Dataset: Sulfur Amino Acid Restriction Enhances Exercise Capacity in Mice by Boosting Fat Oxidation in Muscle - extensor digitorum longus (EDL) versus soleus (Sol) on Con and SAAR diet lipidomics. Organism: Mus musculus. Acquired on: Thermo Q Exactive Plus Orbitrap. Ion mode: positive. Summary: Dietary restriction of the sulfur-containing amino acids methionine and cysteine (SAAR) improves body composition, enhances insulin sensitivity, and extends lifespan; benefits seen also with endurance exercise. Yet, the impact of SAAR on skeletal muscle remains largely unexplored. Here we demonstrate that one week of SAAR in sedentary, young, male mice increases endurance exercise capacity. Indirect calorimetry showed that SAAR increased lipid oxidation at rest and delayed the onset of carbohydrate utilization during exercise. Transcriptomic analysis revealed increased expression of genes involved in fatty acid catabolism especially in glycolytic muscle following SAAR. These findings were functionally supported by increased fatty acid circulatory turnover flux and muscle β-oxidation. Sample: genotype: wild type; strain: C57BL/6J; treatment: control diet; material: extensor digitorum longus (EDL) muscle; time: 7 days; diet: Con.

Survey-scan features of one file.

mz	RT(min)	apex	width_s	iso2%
490.337	6.38	9.0e5	49	-
612.322	6.38	7.3e5	29	-
480.243	6.38	5.0e5	14	-
590.286	6.38	4.2e5	8	-
297.205	6.38	4.1e5	18	-
558.327	6.38	4.0e5	15	-
660.395	6.38	3.7e5	14	-
536.342	6.40	1.6e6	48	-
896.468	6.40	1.5e6	8	-
253.143	6.40	1.3e6	11	-
580.369	6.40	1.2e6	33	-
716.406	6.40	1.1e6	24	-
624.395	6.40	8.8e5	35	-
704.369	6.40	8.4e5	11	-
342.263	6.40	8.1e5	14	-
827.387	6.40	7.5e5	7	-
590.389	6.40	6.8e5	57	-
482.295	6.40	6.1e5	18	-
608.399	6.40	5.9e5	25	-
376.196	6.40	5.7e5	24	-
370.294	6.40	5.3e5	15	-
664.426	6.40	4.9e5	56	-
478.337	6.40	4.3e5	28	-
279.122	6.40	4.2e5	6	-
690.405	6.40	4.2e5	15	-
876.479	6.40	4.1e5	8	-
734.431	6.40	3.7e5	20	-
820.453	6.40	3.2e5	17	-
569.336	6.43	9.5e5	28	-
454.264	6.43	8.6e5	15	-
459.219	6.43	8.0e5	17	-
660.379	6.43	5.7e5	13	-
668.348	6.43	5.3e5	29	-
600.358	6.43	4.3e5	10	-
538.322	6.45	1.7e6	31	-
753.350	6.45	1.7e6	10	-
802.442	6.45	7.9e5	24	-
726.390	6.45	6.9e5	32	-
599.346	6.45	6.8e5	22	-
283.190	6.45	6.7e5	17	-
529.261	6.45	6.2e5	24	-
438.233	6.45	4.4e5	10	-
527.246	6.45	4.3e5	18	-
415.232	6.45	4.2e5	17	-
736.447	6.45	4.1e5	25	-
297.169	6.45	3.8e5	25	-
591.298	6.45	3.8e5	10	-
860.484	6.45	3.6e5	7	-
756.437	6.47	1.8e6	24	-
550.358	6.47	1.5e6	36	-
728.406	6.47	1.4e6	22	-
630.332	6.47	1.3e6	14	-
576.374	6.47	1.3e6	46	-
586.343	6.47	1.3e6	13	-
504.316	6.47	1.3e6	50	-
650.410	6.47	1.1e6	45	-
356.279	6.47	1.1e6	14	-
604.368	6.47	1.0e6	52	-
578.353	6.47	9.6e5	56	-
880.473	6.47	7.8e5	11	-
702.390	6.47	7.3e5	11	-
526.321	6.47	5.8e5	14	-
604.353	6.47	5.0e5	6	-
800.427	6.47	4.8e5	18	-
659.324	6.47	4.6e5	27	-
382.294	6.47	4.5e5	11	-
419.241	6.47	3.8e5	7	-
530.317	6.50	1.2e6	11	-
730.421	6.50	8.9e5	17	-
341.231	6.50	8.1e5	10	-
733.361	6.50	4.3e5	18	-
422.274	6.50	3.8e5	21	-
587.303	6.50	3.7e5	18	-
652.353	6.52	1.0e6	31	-
804.421	6.52	1.0e6	17	-
594.384	6.52	8.4e5	24	-
351.177	6.52	7.9e5	15	-
525.310	6.52	7.6e5	28	-
452.284	6.52	6.7e5	15	-
786.447	6.52	6.7e5	21	-
616.353	6.52	6.5e5	18	-
618.384	6.52	5.5e5	61	-
811.392	6.52	5.1e5	7	-
878.458	6.52	4.8e5	11	-
566.280	6.52	4.4e5	6	-
540.337	6.52	4.0e5	18	-
638.374	6.54	1.6e6	31	-
520.347	6.54	1.2e6	31	-
737.356	6.54	1.2e6	14	-
265.179	6.54	1.1e6	36	-
368.279	6.54	1.0e6	12	-
626.337	6.54	8.8e5	26	-
670.400	6.54	7.7e5	17	-
329.195	6.54	7.5e5	14	-
564.374	6.54	7.2e5	40	-
684.379	6.54	6.8e5	38	-
517.261	6.54	6.7e5	15	-
494.332	6.54	6.6e5	27	-
700.374	6.54	6.1e5	22	-
714.426	6.54	5.4e5	17	-
686.395	6.54	5.3e5	18	-
790.443	6.54	5.3e5	21	-
814.479	6.54	5.2e5	10	-
332.206	6.54	4.8e5	35	-
676.389	6.54	3.6e5	25	-
255.158	6.57	1.4e6	11	-
712.411	6.57	1.2e6	25	-
700.411	6.57	1.1e6	17	-
534.363	6.57	8.7e5	40	-
731.388	6.57	6.8e5	15	-
662.410	6.57	6.6e5	57	-
504.352	6.57	6.1e5	52	-
578.389	6.57	4.8e5	18	-
542.317	6.59	1.2e6	17	-
640.390	6.59	1.2e6	29	-
740.442	6.59	1.1e6	26	-
270.148	6.59	1.0e6	7	-
710.395	6.59	1.0e6	33	-
343.295	6.59	9.4e5	7	-
694.400	6.59	9.3e5	47	-
372.237	6.59	9.0e5	28	-
494.259	6.59	8.9e5	36	-
425.214	6.59	8.7e5	19	-
547.215	6.59	8.3e5	7	-
594.311	6.59	7.8e5	33	-
721.361	6.59	6.9e5	21	-
684.417	6.59	6.2e5	14	-
724.447	6.59	5.6e5	45	-
672.343	6.59	5.6e5	21	-
443.224	6.59	5.2e5	6	-
842.473	6.59	4.2e5	10	-
502.337	6.61	1.7e6	43	-
626.374	6.61	1.7e6	18	-
936.500	6.61	1.3e6	12	-
578.316	6.61	1.2e6	32	-
464.248	6.61	1.2e6	32	-
610.342	6.61	1.1e6	35	-
612.358	6.61	1.1e6	31	-
594.348	6.61	9.7e5	56	-
598.307	6.61	9.6e5	19	-
610.379	6.61	8.9e5	45	-
414.248	6.61	8.8e5	21	-
378.248	6.61	8.6e5	10	-
328.211	6.61	7.4e5	14	-
520.275	6.61	7.2e5	33	-
784.432	6.61	6.7e5	32	-
398.253	6.61	6.2e5	35	-
401.272	6.61	5.8e5	15	-
585.288	6.61	5.8e5	21	-
654.333	6.61	5.6e5	31	-
360.201	6.61	5.1e5	32	-
646.415	6.61	4.5e5	24	-
858.468	6.61	4.2e5	13	-
726.426	6.61	4.1e5	28	-
468.280	6.64	1.8e6	12	-
253.179	6.64	1.6e6	12	-
638.338	6.64	1.5e6	33	-
552.301	6.64	1.4e6	28	-
382.243	6.64	1.4e6	11	-
647.324	6.64	1.1e6	28	-
793.382	6.64	1.1e6	17	-
367.211	6.64	9.4e5	31	-
920.505	6.64	8.7e5	17	-
380.227	6.64	7.9e5	21	-
515.284	6.64	7.7e5	17	-
416.227	6.64	7.0e5	25	-
388.232	6.64	6.5e5	35	-
375.256	6.64	6.5e5	14	-
661.303	6.64	6.4e5	18	-
867.419	6.64	6.2e5	7	-
768.437	6.64	6.1e5	42	-
483.255	6.64	5.4e5	15	-
420.295	6.64	5.3e5	29	-
420.222	6.66	1.6e6	18	-
846.468	6.66	1.6e6	18	-
504.280	6.66	1.4e6	26	-
636.358	6.66	1.3e6	31	-
552.337	6.66	1.3e6	38	-
344.242	6.66	1.2e6	13	-
712.374	6.66	1.2e6	32	-
770.416	6.66	1.2e6	38	-
593.372	6.66	9.9e5	14	-
752.405	6.66	9.6e5	26	-
571.272	6.66	9.4e5	39	-
773.435	6.66	8.8e5	24	-
281.174	6.66	7.9e5	35	-
384.274	6.66	7.8e5	32	-
344.206	6.66	6.7e5	24	-
634.343	6.66	6.7e5	32	-
580.296	6.66	6.6e5	38	-
708.379	6.66	6.6e5	33	-
692.385	6.66	5.7e5	35	-
397.221	6.66	5.3e5	10	-
631.329	6.66	5.2e5	17	-
851.424	6.66	5.2e5	10	-
339.180	6.66	4.8e5	29	-
766.421	6.66	4.7e5	31	-
650.337	6.66	4.7e5	25	-
355.211	6.66	4.3e5	22	-
524.270	6.68	1.4e6	13	-
562.322	6.68	1.4e6	32	-
499.251	6.68	1.4e6	25	-
342.227	6.68	1.2e6	14	-
364.232	6.68	1.2e6	17	-
573.288	6.68	1.2e6	29	-
502.300	6.68	1.0e6	26	-
400.305	6.68	9.8e5	24	-
620.363	6.68	9.6e5	49	-
703.350	6.68	8.9e5	28	-
678.369	6.68	8.8e5	22	-
327.216	6.68	8.5e5	11	-
330.227	6.68	8.2e5	22	-
473.178	6.68	7.9e5	7	-
786.411	6.68	7.8e5	28	-
341.195	6.68	7.7e5	38	-
390.211	6.68	7.4e5	26	-
777.387	6.68	7.3e5	24	-
620.327	6.68	7.3e5	26	-
400.232	6.68	6.9e5	24	-
303.195	6.68	6.5e5	71	-
523.331	6.68	6.3e5	10	-
358.258	6.68	5.9e5	24	-
724.411	6.68	5.8e5	47	-
432.222	6.68	5.6e5	8	-
497.235	6.68	5.5e5	24	-
742.422	6.68	4.9e5	24	-
424.305	6.70	1.8e6	13	-
367.172	6.70	1.7e6	10	-
309.169	6.70	1.5e6	13	-
446.274	6.70	1.4e6	40	-
474.269	6.70	1.4e6	18	-
719.345	6.70	1.3e6	18	-
293.174	6.70	1.3e6	25	-
472.326	6.70	1.3e6	43	-
369.227	6.70	1.3e6	17	-
351.216	6.70	1.3e6	25	-
358.222	6.70	1.2e6	17	-
546.327	6.70	1.2e6	40	-
345.190	6.70	1.1e6	10	-
520.311	6.70	1.1e6	45	-
386.289	6.70	1.1e6	42	-
404.227	6.70	1.0e6	14	-
275.164	6.70	1.0e6	15	-
506.259	6.70	9.8e5	22	-
385.221	6.70	9.3e5	25	-
518.296	6.70	8.4e5	35	-
353.232	6.70	8.3e5	31	-
588.374	6.70	8.3e5	56	-
444.259	6.70	7.8e5	31	-
736.411	6.70	7.8e5	40	-
604.332	6.70	7.3e5	25	-
557.294	6.70	7.0e5	26	-
441.247	6.70	7.0e5	24	-
544.348	6.70	6.9e5	49	-
339.216	6.70	6.8e5	31	-
830.474	6.70	6.5e5	32	-
263.164	6.70	6.5e5	47	-
279.159	6.70	6.5e5	14	-
410.289	6.70	6.3e5	36	-
438.321	6.70	6.2e5	15	-
588.337	6.70	6.2e5	35	-
460.253	6.70	6.1e5	31	-
383.242	6.70	6.0e5	22	-
265.143	6.70	5.9e5	12	-
383.206	6.70	5.9e5	19	-
514.301	6.70	5.8e5	33	-
530.368	6.70	5.7e5	78	-
399.237	6.70	5.6e5	8	-
476.249	6.70	5.5e5	10	-
620.400	6.70	5.3e5	59	-
528.316	6.70	5.2e5	11	-
550.286	6.70	5.0e5	46	-
544.311	6.70	5.0e5	14	-
613.319	6.70	4.9e5	29	-
396.310	6.70	4.9e5	8	-
319.190	6.70	4.8e5	29	-
481.240	6.70	4.5e5	28	-
798.448	6.70	4.5e5	27	-
860.448	6.70	4.1e5	11	-
394.243	6.73	1.8e6	10	-
606.348	6.73	1.7e6	32	-
532.311	6.73	1.6e6	20	-
500.321	6.73	1.6e6	20	-
414.284	6.73	1.6e6	38	-
680.385	6.73	1.5e6	42	-
516.316	6.73	1.5e6	20	-
430.243	6.73	1.5e6	11	-
490.264	6.73	1.5e6	17	-
536.306	6.73	1.5e6	33	-
488.285	6.73	1.4e6	21	-
458.274	6.73	1.3e6	19	-
478.300	6.73	1.3e6	40	-
472.290	6.73	1.3e6	29	-
307.190	6.73	1.3e6	18	-
574.358	6.73	1.2e6	60	-
516.353	6.73	1.2e6	50	-
251.164	6.73	1.2e6	24	-
398.289	6.73	1.2e6	21	-
374.217	6.73	1.2e6	18	-
372.274	6.73	1.2e6	13	-
456.331	6.73	1.1e6	26	-
486.305	6.73	1.1e6	18	-
442.279	6.73	1.1e6	18	-
311.221	6.73	1.1e6	19	-
608.327	6.73	1.0e6	36	-
486.342	6.73	1.0e6	54	-
412.305	6.73	1.0e6	28	-
592.332	6.73	1.0e6	35	-
323.185	6.73	9.7e5	28	-
309.206	6.73	9.7e5	64	-
629.314	6.73	9.6e5	28	-
498.342	6.73	9.5e5	28	-
440.300	6.73	8.9e5	38	-
650.374	6.73	8.9e5	45	-
337.200	6.73	8.9e5	18	-
824.390	6.73	8.8e5	10	-
327.180	6.73	8.7e5	15	-
291.195	6.73	8.2e5	71	-
401.216	6.73	8.2e5	11	-
576.337	6.73	8.1e5	42	-
450.321	6.73	8.1e5	8	-
587.267	6.73	8.0e5	17	-
634.379	6.73	7.9e5	43	-
768.400	6.73	7.8e5	22	-
470.311	6.73	7.8e5	40	-
370.258	6.73	7.7e5	24	-
530.295	6.73	7.4e5	21	-
425.252	6.73	7.3e5	21	-
428.264	6.73	7.2e5	35	-
652.390	6.73	7.2e5	54	-
321.206	6.73	7.0e5	29	-
304.211	6.73	7.0e5	8	-
842.437	6.73	6.8e5	17	-
698.359	6.73	6.7e5	10	-
446.238	6.73	6.7e5	26	-
426.284	6.73	6.6e5	53	-
662.374	6.73	6.6e5	39	-
381.226	6.73	6.5e5	20	-
396.274	6.73	6.3e5	11	-
618.348	6.73	6.2e5	24	-
512.321	6.73	5.9e5	10	-
708.416	6.73	5.9e5	56	-
814.443	6.73	5.9e5	24	-
546.290	6.73	5.9e5	13	-
326.196	6.73	5.7e5	10	-
560.306	6.73	5.7e5	10	-
353.195	6.73	5.7e5	8	-
356.279	6.73	5.7e5	13	-
687.355	6.73	5.6e5	25	-
565.305	6.73	5.3e5	12	-
289.179	6.73	5.3e5	24	-
900.480	6.73	5.2e5	24	-
886.500	6.73	5.1e5	27	-
297.184	6.73	5.1e5	6	-
558.420	6.73	5.1e5	8	-
586.358	6.73	5.0e5	25	-
412.269	6.73	4.8e5	38	-
761.392	6.73	4.7e5	15	-
367.247	6.73	4.7e5	45	-
409.258	6.73	4.7e5	31	-
291.159	6.73	4.6e5	10	-
503.340	6.73	4.6e5	38	-
884.485	6.73	4.4e5	32	-
648.358	6.73	4.4e5	31	-
713.378	6.73	4.0e5	11	-
376.232	6.75	1.8e6	33	-
462.269	6.75	1.7e6	18	-
696.379	6.75	1.4e6	40	-
645.309	6.75	1.4e6	20	-
590.353	6.75	1.3e6	35	-
664.390	6.75	1.3e6	38	-
446.310	6.75	1.3e6	31	-
430.279	6.75	1.3e6	43	-
514.337	6.75	1.2e6	21	-
456.295	6.75	1.2e6	24	-
333.206	6.75	1.1e6	59	-
530.332	6.75	1.1e6	46	-
468.331	6.75	1.0e6	18	-
251.200	6.75	1.0e6	50	-
682.364	6.75	9.7e5	31	-
666.369	6.75	9.1e5	36	-
562.358	6.75	9.0e5	60	-
844.453	6.75	8.6e5	31	-
560.342	6.75	8.6e5	39	-
293.211	6.75	8.3e5	45	-
470.347	6.75	8.1e5	52	-
444.331	6.75	7.9e5	38	-
542.369	6.75	7.9e5	32	-
826.443	6.75	7.2e5	32	-
329.174	6.75	7.2e5	10	-
349.200	6.75	7.0e5	29	-
555.277	6.75	6.6e5	35	-
528.353	6.75	6.1e5	57	-
602.352	6.75	5.9e5	36	-
365.231	6.75	5.8e5	29	-
830.438	6.75	5.7e5	11	-
572.342	6.75	5.6e5	35	-
556.347	6.75	5.5e5	11	-
918.490	6.75	5.3e5	14	-
391.208	6.75	5.1e5	8	-
